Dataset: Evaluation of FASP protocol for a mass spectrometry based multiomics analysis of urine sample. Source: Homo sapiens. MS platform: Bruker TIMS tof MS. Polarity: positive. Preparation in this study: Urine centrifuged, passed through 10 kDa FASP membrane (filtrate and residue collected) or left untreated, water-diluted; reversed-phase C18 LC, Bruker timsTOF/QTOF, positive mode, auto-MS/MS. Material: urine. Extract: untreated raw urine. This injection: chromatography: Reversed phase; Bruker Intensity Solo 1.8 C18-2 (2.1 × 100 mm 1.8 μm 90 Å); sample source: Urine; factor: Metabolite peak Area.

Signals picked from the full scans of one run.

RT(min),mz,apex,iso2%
4.91,68.023,1.8e3,-
4.91,226.141,4.9e3,-
4.91,133.047,2.5e3,-
4.91,328.182,2.1e3,-
4.91,380.141,1.9e3,-
4.92,200.089,6.2e3,-
4.92,172.094,4.7e3,-
4.92,242.042,3.1e3,-
4.92,215.136,2.8e3,-
4.92,348.112,2.8e3,-
4.92,513.125,2.7e3,-
4.92,144.100,2.6e3,-
4.92,341.068,2.5e3,-
4.92,218.099,2.2e3,-
4.92,339.173,2.2e3,-
4.92,57.033,2.1e3,-
4.92,549.159,1.8e3,-
4.93,683.640,4.2e3,-
4.93,383.187,2.8e3,-
4.93,380.107,2.5e3,-
4.93,364.106,2.1e3,-
4.93,218.045,2.1e3,-
4.94,302.155,4.9e3,-
4.94,361.098,3.2e3,-
4.94,541.119,2.7e3,-
4.94,447.118,2.7e3,-
4.94,525.125,2.6e3,-
4.94,512.982,2.5e3,-
4.94,513.233,2.2e3,-
4.94,789.332,2.1e3,-
4.95,150.027,5.0e3,-
4.95,183.110,4.1e3,-
4.95,144.063,3.2e3,-
4.95,224.088,2.7e3,-
4.95,366.135,1.9e3,-
4.95,273.140,1.9e3,-
4.95,195.073,1.8e3,-
4.96,204.084,7.6e3,42
4.96,436.180,5.4e3,-
4.96,199.079,4.6e3,-
4.96,67.028,4.4e3,-
4.96,515.142,3.9e3,-
4.96,55.028,3.8e3,-
4.96,69.007,3.7e3,-
4.96,69.044,3.6e3,-
4.96,88.038,3.3e3,-
4.96,268.162,2.8e3,-
4.96,304.146,2.5e3,-
4.96,693.972,2.2e3,-
4.96,879.223,2.0e3,-
4.96,226.065,2.0e3,-
4.96,254.099,1.9e3,-
4.97,262.161,5.7e3,-
4.97,531.136,3.9e3,-
4.97,342.160,3.4e3,-
4.97,313.171,2.4e3,-
4.97,339.113,2.2e3,-
4.97,895.220,2.2e3,-
4.97,713.178,2.0e3,-
4.97,433.139,1.9e3,-
4.98,130.048,4.5e3,-
4.98,220.061,4.1e3,-
4.98,338.082,2.4e3,-
4.98,547.131,2.1e3,-
4.98,365.126,1.8e3,-
4.99,357.124,6.6e3,-
4.99,375.218,5.4e3,-
4.99,267.130,5.2e3,-
4.99,420.143,3.7e3,-
4.99,205.030,3.6e3,-
4.99,252.086,2.7e3,-
4.99,269.146,2.6e3,-
4.99,53.013,2.0e3,-
4.99,429.167,2.0e3,-
4.99,274.068,1.9e3,-
4.99,432.239,1.8e3,-
5.00,155.054,5.0e3,-
5.00,334.156,4.3e3,-
5.00,456.717,3.3e3,-
5.00,289.171,2.4e3,-
5.00,299.156,2.4e3,-
5.00,387.071,2.2e3,-
5.00,282.115,2.2e3,-
5.00,283.124,2.1e3,-
5.01,468.189,4.5e3,-
5.01,255.141,2.3e3,-
5.01,316.128,2.3e3,-
5.01,352.098,2.0e3,-
5.02,269.109,7.2e3,-
5.02,329.166,5.5e3,-
5.02,281.145,4.8e3,-
5.02,389.125,2.7e3,-
5.02,307.060,2.1e3,-
5.03,230.099,9.6e3,-
5.03,376.086,6.2e3,-
5.03,724.321,5.6e3,-
5.03,184.094,4.0e3,-
5.03,300.138,3.2e3,-
5.03,133.047,2.1e3,-
5.03,210.110,1.9e3,-
